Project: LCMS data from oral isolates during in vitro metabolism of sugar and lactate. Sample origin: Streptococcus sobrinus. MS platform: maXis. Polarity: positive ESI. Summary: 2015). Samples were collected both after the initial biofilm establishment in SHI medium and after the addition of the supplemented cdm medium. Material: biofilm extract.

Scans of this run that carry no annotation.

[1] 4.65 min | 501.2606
dominant, above 70% of base peak: m/z 230.112
major, 30-70%: m/z 213.084
minor, 10-30%: m/z 112.072, 113.075, 155.083, 172.110, 183.165, 184.955, 188.151, 191.139, 217.140, 233.133, 240.167, 243.099, 261.114, 284.933, 309.168, 313.054, 329.187, 337.224, 338.082, 347.125, 356.186, 367.090, 368.047, 370.219, 386.711, 387.734, 401.225, 429.185, 430.018, 430.158, 465.121, 486.184, 498.273, 499.256

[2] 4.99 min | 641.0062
dominant, above 70% of base peak: m/z 640.999
major, 30-70%: m/z 139.048, 269.134, 386.876, 622.032
minor, 10-30%: m/z 236.024, 244.999, 249.119, 262.035, 265.111, 277.123, 365.144, 365.216, 397.442, 400.052, 400.132, 410.864, 414.130, 416.145, 426.916, 430.187, 438.211, 438.674, 448.954, 450.980, 452.944, 458.986, 473.091, 532.589, 584.977, 591.266, 602.030, 615.250, 618.587, 637.966, 638.801

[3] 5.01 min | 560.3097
dominant, above 70% of base peak: m/z 560.308
major, 30-70%: m/z 557.831
minor, 10-30%: m/z 140.146, 153.973, 154.087, 171.972, 210.110, 254.141, 276.157, 277.087, 287.134, 298.106, 332.978, 355.980, 358.202, 363.089, 408.226, 432.143, 445.215, 446.726, 455.017, 486.772, 492.117, 506.305, 506.973, 516.142, 518.206, 521.086, 521.604, 536.610, 537.207, 549.324, 549.821, 554.806, 558.283, 558.333

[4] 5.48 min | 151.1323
dominant, above 70% of base peak: m/z 135.105
minor, 10-30%: m/z 134.096, 136.107, 151.131
trace, below 10%: m/z 94.067, 106.070, 107.954, 109.100, 111.011, 120.080, 121.084, 122.059, 122.094, 128.016, 132.003, 132.963, 137.108, 148.111, 149.110

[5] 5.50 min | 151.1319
dominant, above 70% of base peak: m/z 135.104
major, 30-70%: m/z 134.095
minor, 10-30%: m/z 120.081, 151.129
trace, below 10%: m/z 94.078, 109.080, 115.054, 118.064, 120.027, 121.083, 122.099, 124.095, 127.998, 128.047, 128.984, 132.004, 133.009, 133.089, 134.027, 136.069, 136.107, 137.039, 137.111, 148.115, 149.115

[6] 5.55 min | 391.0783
dominant, above 70% of base peak: m/z 349.000, 391.075
major, 30-70%: m/z 149.025, 212.941, 219.130, 225.988, 228.968, 242.052, 248.065, 249.064, 251.070, 256.077, 278.078, 308.973, 340.997, 348.127, 362.070
minor, 10-30%: m/z 151.078, 166.985, 246.081, 252.925, 262.067, 288.086, 347.188, 360.012

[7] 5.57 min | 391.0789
dominant, above 70% of base peak: m/z 391.078
minor, 10-30%: m/z 166.984, 249.070, 255.073, 360.016
trace, below 10%: m/z 136.083, 165.976, 174.129, 234.056, 241.065, 268.058, 276.075, 313.051, 315.065, 332.024, 336.134, 344.161

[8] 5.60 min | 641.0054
dominant, above 70% of base peak: m/z 640.999
major, 30-70%: m/z 219.985, 225.125, 227.100, 242.036, 271.018, 304.042, 318.966, 337.150, 341.229, 346.788, 369.140, 386.199, 420.468, 437.187, 459.115, 462.451, 464.087, 479.672, 480.116, 499.989, 508.193, 511.055, 517.137, 540.490, 547.942, 573.334, 576.961, 577.239, 588.033, 591.145, 602.014, 603.056, 607.265, 622.033, 624.163

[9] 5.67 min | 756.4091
dominant, above 70% of base peak: m/z 756.407
minor, 10-30%: m/z 132.903, 135.004, 229.153, 335.252, 338.133, 342.970, 367.235, 413.924, 437.208, 442.300, 446.075, 447.050, 462.742, 466.969, 507.803, 521.996, 548.673, 582.237, 586.485, 608.791, 629.265, 644.008, 646.611, 652.007, 655.039, 662.825, 668.154, 678.347, 678.523, 682.979, 703.229, 733.099, 735.639, 745.413, 746.365

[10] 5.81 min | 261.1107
dominant, above 70% of base peak: m/z 261.108
minor, 10-30%: m/z 134.078, 150.951, 154.018, 158.060, 181.086, 191.067, 196.913, 203.057, 217.085, 221.867, 259.135
trace, below 10%: m/z 101.948, 123.968, 160.066, 160.940, 172.168, 172.921, 173.088, 178.024, 179.099, 183.995, 185.098, 186.089, 195.959, 198.957, 200.924, 207.095, 208.932, 218.024, 221.023, 229.090, 238.947, 243.109, 248.096, 259.051

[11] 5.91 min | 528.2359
dominant, above 70% of base peak: m/z 375.154
minor, 10-30%: m/z 149.011, 170.054, 222.039, 227.079, 238.111, 287.095, 300.110, 301.107, 376.157, 391.072, 407.169, 437.732, 464.184, 525.194, 526.237
trace, below 10%: m/z 133.082, 152.058, 166.984, 210.109, 226.084, 296.117, 297.100, 302.119, 315.142, 355.173, 379.160, 394.140, 402.197, 419.078, 423.108, 445.133, 447.172, 494.238, 525.352, 526.087

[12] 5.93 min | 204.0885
dominant, above 70% of base peak: m/z 202.216
minor, 10-30%: m/z 101.950, 123.079, 128.144, 128.950, 148.111, 156.983, 184.206, 204.089
trace, below 10%: m/z 117.000, 146.994, 151.005, 155.094, 162.969, 163.938, 170.007, 178.014, 179.995, 191.081, 201.229

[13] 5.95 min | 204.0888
dominant, above 70% of base peak: m/z 202.217
minor, 10-30%: m/z 101.942, 107.050, 131.009, 137.991, 139.015, 149.038, 157.008, 158.095, 159.037, 184.217
trace, below 10%: m/z 103.945, 116.053, 128.950, 133.009, 143.934, 144.046, 157.977, 160.950, 162.053, 179.064, 187.053, 198.093, 198.124, 199.041, 204.087

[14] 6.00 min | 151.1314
dominant, above 70% of base peak: m/z 135.104
major, 30-70%: m/z 134.097
minor, 10-30%: m/z 136.107, 151.131
trace, below 10%: m/z 91.053, 106.064, 107.072, 110.015, 118.970, 119.074, 120.078, 121.087, 132.005, 133.110, 134.126, 135.078, 136.892, 148.111

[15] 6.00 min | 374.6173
dominant, above 70% of base peak: m/z 166.985
minor, 10-30%: m/z 132.044, 162.051, 166.068, 167.988, 168.980, 169.989, 170.992, 195.099, 199.969, 207.109, 211.101, 225.110, 238.113, 239.118, 248.971, 256.077, 258.075, 282.122, 287.135, 291.118, 297.118, 301.190, 321.038, 327.993, 339.005, 339.995, 349.012, 368.170

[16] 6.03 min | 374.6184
dominant, above 70% of base peak: m/z 166.987
major, 30-70%: m/z 167.995, 225.099, 269.130
minor, 10-30%: m/z 103.044, 168.988, 186.077, 192.042, 209.093, 211.105, 216.912, 216.985, 226.093, 227.114, 241.127, 250.078, 260.119, 262.109, 280.143, 288.137, 288.996, 291.121, 306.128, 334.921, 342.150, 344.117, 348.008, 349.010, 358.802, 364.657, 366.137

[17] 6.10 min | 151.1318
dominant, above 70% of base peak: m/z 135.104
major, 30-70%: m/z 134.097, 151.131
minor, 10-30%: m/z 120.080, 136.109
trace, below 10%: m/z 90.981, 91.051, 94.073, 101.016, 106.065, 110.009, 110.973, 115.054, 121.085, 122.052, 122.096, 123.011, 123.090, 125.057, 128.021, 133.087, 133.967, 137.098, 138.041, 148.113, 149.120

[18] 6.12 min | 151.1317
dominant, above 70% of base peak: m/z 135.103
major, 30-70%: m/z 134.096
minor, 10-30%: m/z 136.106, 151.131
trace, below 10%: m/z 93.072, 103.054, 107.077, 111.021, 117.054, 118.064, 120.082, 121.087, 122.057, 122.096, 126.904, 132.003, 134.870, 136.818, 140.000

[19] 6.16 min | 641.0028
dominant, above 70% of base peak: m/z 111.009, 177.112, 250.175, 276.154, 320.122, 395.730, 401.073, 485.991, 493.204, 526.274, 527.883, 547.681, 563.565, 602.025, 608.285
major, 30-70%: m/z 152.070, 163.078, 212.129, 243.146, 293.176, 309.115, 320.094, 341.075, 375.033, 387.166, 398.129, 406.070, 411.450, 426.908, 435.990, 478.217, 527.828, 532.203, 564.212, 577.727, 579.139

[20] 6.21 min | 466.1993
dominant, above 70% of base peak: m/z 466.197
minor, 10-30%: m/z 225.103, 391.147, 406.175
trace, below 10%: m/z 164.068, 172.073, 189.103, 214.108, 227.077, 239.117, 259.108, 271.104, 273.124, 276.130, 285.123, 316.127, 317.126, 318.123, 330.123, 331.130, 332.139, 333.148, 343.122, 344.130, 345.169, 346.153, 349.155, 364.166, 365.137, 376.127, 378.147, 389.150, 392.153, 407.177, 436.144, 464.178

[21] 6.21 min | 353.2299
dominant, above 70% of base peak: m/z 353.231
minor, 10-30%: m/z 208.124, 265.176, 337.687, 351.037
trace, below 10%: m/z 137.049, 173.096, 181.097, 184.068, 191.139, 214.923, 227.127, 233.083, 269.200, 272.051, 286.990, 290.917, 291.165, 294.243, 295.203, 312.178, 317.216, 323.020, 333.146, 333.193, 346.959, 351.067, 351.112, 351.205

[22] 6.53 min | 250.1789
dominant, above 70% of base peak: m/z 250.179
minor, 10-30%: m/z 100.978, 138.968, 147.120, 179.000, 217.980, 227.979
trace, below 10%: m/z 110.977, 141.132, 155.965, 167.995, 175.110, 179.107, 192.106, 205.163, 224.120, 231.143, 241.959, 248.199

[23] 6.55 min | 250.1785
dominant, above 70% of base peak: m/z 250.178
minor, 10-30%: m/z 130.999, 151.051, 187.156, 212.155, 224.030
trace, below 10%: m/z 45.927, 117.932, 131.090, 146.997, 153.064, 165.046, 166.014, 166.941, 168.935, 175.095, 181.081, 186.123, 188.938, 208.938, 210.951, 211.003, 236.089, 238.938

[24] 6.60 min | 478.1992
dominant, above 70% of base peak: m/z 250.178, 478.195
major, 30-70%: m/z 251.181, 297.120
minor, 10-30%: m/z 143.111, 148.038, 152.064, 166.083, 196.101, 238.004, 254.100, 269.121, 270.128, 287.132, 304.136, 307.110, 308.102, 318.162, 326.165, 330.163, 343.183, 352.258, 372.166, 373.174, 382.228, 413.491, 429.169, 433.173, 437.675, 448.070, 448.141, 448.491, 450.208, 456.101, 462.175, 475.276

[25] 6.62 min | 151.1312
dominant, above 70% of base peak: m/z 135.104
major, 30-70%: m/z 134.097
minor, 10-30%: m/z 136.108, 151.131
trace, below 10%: m/z 82.018, 91.055, 104.051, 105.056, 107.074, 108.076, 111.011, 112.972, 115.048, 118.065, 120.081, 121.083, 123.112, 132.003, 133.091, 135.138, 137.109, 148.109

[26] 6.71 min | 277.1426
dominant, above 70% of base peak: m/z 277.140
minor, 10-30%: m/z 130.967, 170.049, 171.078, 201.043, 212.007, 215.060, 233.062, 259.166
trace, below 10%: m/z 116.927, 120.079, 123.046, 149.011, 167.016, 168.994, 179.083, 181.936, 182.936, 186.936, 188.960, 194.937, 204.110, 214.944, 217.023, 217.939, 221.115, 222.024, 228.954, 235.007, 237.089, 238.932, 239.042, 250.021, 252.055, 257.018, 259.099

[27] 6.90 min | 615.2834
dominant, above 70% of base peak: m/z 583.251
major, 30-70%: m/z 343.130, 495.200, 568.238, 584.261
minor, 10-30%: m/z 134.927, 206.011, 225.107, 239.116, 252.115, 280.153, 285.125, 303.127, 304.126, 331.129, 333.924, 372.175, 378.928, 387.095, 390.065, 390.183, 427.192, 459.098, 459.187, 472.940, 506.127, 510.222, 512.883, 524.245, 531.185, 539.154, 552.928, 553.206, 558.742, 592.699, 613.216

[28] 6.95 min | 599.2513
dominant, above 70% of base peak: m/z 599.250
minor, 10-30%: m/z 116.051, 118.092, 255.097, 255.132, 267.110, 280.090, 286.124, 289.124, 331.129, 364.197, 403.190, 411.256, 443.196, 454.186, 470.830, 479.210, 480.230, 496.209, 527.218, 581.242, 583.239
trace, below 10%: m/z 150.072, 291.098, 295.118, 300.127, 316.136, 341.100, 362.184, 373.085, 404.152, 450.186, 521.212, 522.226, 541.207, 578.655

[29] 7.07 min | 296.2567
dominant, above 70% of base peak: m/z 296.257
minor, 10-30%: m/z 123.046, 125.081, 134.106, 135.119, 164.870, 171.143, 174.032, 177.118, 223.111, 224.018, 230.085, 237.053, 240.074, 249.990, 250.072, 257.249, 258.251, 260.000, 261.021, 261.063, 265.250, 293.060, 293.957
trace, below 10%: m/z 145.029, 151.147, 152.061, 209.093, 212.102, 219.968, 221.091, 223.146, 265.996, 267.150, 277.200, 279.188

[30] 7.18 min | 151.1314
dominant, above 70% of base peak: m/z 135.104
major, 30-70%: m/z 151.130
minor, 10-30%: m/z 134.096, 136.107
trace, below 10%: m/z 94.067, 105.072, 106.070, 106.995, 107.074, 116.932, 118.069, 120.079, 121.091, 123.062, 125.016, 127.953, 132.003, 132.085, 133.926, 133.965, 134.944, 137.110, 148.116

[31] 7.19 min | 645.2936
dominant, above 70% of base peak: m/z 581.238
major, 30-70%: m/z 297.124, 582.245, 613.264
minor, 10-30%: m/z 231.127, 253.097, 254.101, 295.104, 296.111, 301.149, 387.154, 421.195, 455.922, 463.207, 493.220, 494.225, 523.211, 567.901, 583.244, 614.260, 615.265, 631.559
trace, below 10%: m/z 156.986, 269.118, 310.109, 365.102, 380.083, 435.166, 449.199, 491.201, 495.221, 540.005, 567.151, 570.788, 596.188, 630.789

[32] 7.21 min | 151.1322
dominant, above 70% of base peak: m/z 135.104
major, 30-70%: m/z 134.096, 151.131
minor, 10-30%: m/z 120.082, 136.107
trace, below 10%: m/z 91.054, 94.061, 95.065, 103.056, 106.064, 107.073, 107.089, 108.078, 110.972, 111.004, 118.072, 121.084, 122.015, 122.094, 123.097, 132.010, 133.087, 134.124, 137.104, 137.970

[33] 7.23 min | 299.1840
dominant, above 70% of base peak: m/z 299.183
minor, 10-30%: m/z 131.115, 135.119, 169.126, 257.248
trace, below 10%: m/z 109.105, 111.113, 117.067, 143.080, 156.971, 163.002, 180.062, 196.980, 216.159, 222.092, 224.093, 225.029, 225.929, 236.973, 237.040, 239.083, 239.233, 243.174, 247.241, 248.165, 253.004, 253.095, 257.947, 260.970, 267.114, 276.110, 276.961, 280.126, 280.233, 283.199, 286.912

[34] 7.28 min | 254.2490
dominant, above 70% of base peak: m/z 254.246
minor, 10-30%: m/z 100.072, 105.034, 109.102, 111.984, 113.964, 121.067, 139.160, 157.111, 173.093, 189.163, 205.004, 211.002, 231.012, 231.073, 237.123, 239.147, 251.165, 252.112
trace, below 10%: m/z 144.096, 145.092, 157.093, 160.986, 162.086, 177.162, 179.093, 199.943, 210.130, 212.944, 225.032, 230.958, 232.898, 247.056

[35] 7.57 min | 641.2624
dominant, above 70% of base peak: m/z 641.257
major, 30-70%: m/z 107.050, 238.142, 251.119, 260.857, 279.870, 284.108, 296.165, 314.115, 321.173, 329.137, 336.127, 346.155, 355.121, 359.088, 361.211, 376.171, 383.275, 388.130, 422.029, 432.200, 464.233, 531.648, 558.158, 579.939, 580.221, 582.025, 585.276, 590.173, 598.114, 603.098, 611.258, 613.266, 615.142, 623.214, 626.158

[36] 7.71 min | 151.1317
dominant, above 70% of base peak: m/z 135.104
major, 30-70%: m/z 134.096
minor, 10-30%: m/z 120.080, 136.107, 151.132
trace, below 10%: m/z 104.008, 106.066, 107.071, 107.085, 108.087, 110.019, 110.971, 117.072, 121.086, 122.061, 130.066, 148.115, 149.120

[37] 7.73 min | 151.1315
dominant, above 70% of base peak: m/z 135.104
major, 30-70%: m/z 134.096, 151.131
minor, 10-30%: m/z 136.106
trace, below 10%: m/z 93.067, 110.011, 110.059, 118.073, 119.075, 120.081, 121.087, 122.057, 126.022, 129.826, 132.005, 133.087, 136.054, 137.113, 139.067, 142.066, 148.108, 149.120

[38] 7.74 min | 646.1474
dominant, above 70% of base peak: m/z 644.009
minor, 10-30%: m/z 269.121, 611.248, 612.247
trace, below 10%: m/z 150.091, 214.084, 265.931, 290.955, 291.125, 301.155, 323.235, 330.174, 349.138, 353.110, 354.157, 371.162, 374.085, 405.352, 435.213, 468.096, 469.557, 476.200, 493.229, 499.189, 514.114, 523.149, 551.231, 558.140, 582.237, 596.562, 603.170, 627.266, 628.262, 640.246, 644.119, 644.192

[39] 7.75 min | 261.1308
dominant, above 70% of base peak: m/z 261.131
minor, 10-30%: m/z 154.997, 159.982, 160.948, 164.153, 222.181, 242.919, 258.151, 259.130, 259.164
trace, below 10%: m/z 109.063, 110.973, 180.906, 183.011, 215.089, 227.112, 228.169, 236.997, 242.111, 244.205

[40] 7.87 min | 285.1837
dominant, above 70% of base peak: m/z 285.184
minor, 10-30%: m/z 135.117, 212.134, 214.104, 234.980
trace, below 10%: m/z 123.119, 133.103, 147.115, 149.098, 167.987, 171.122, 174.150, 198.090, 199.114, 220.036, 225.125, 226.911, 245.127, 255.085, 255.170, 263.930, 267.212, 268.264, 268.312, 269.122, 270.128, 273.001, 283.162, 283.313
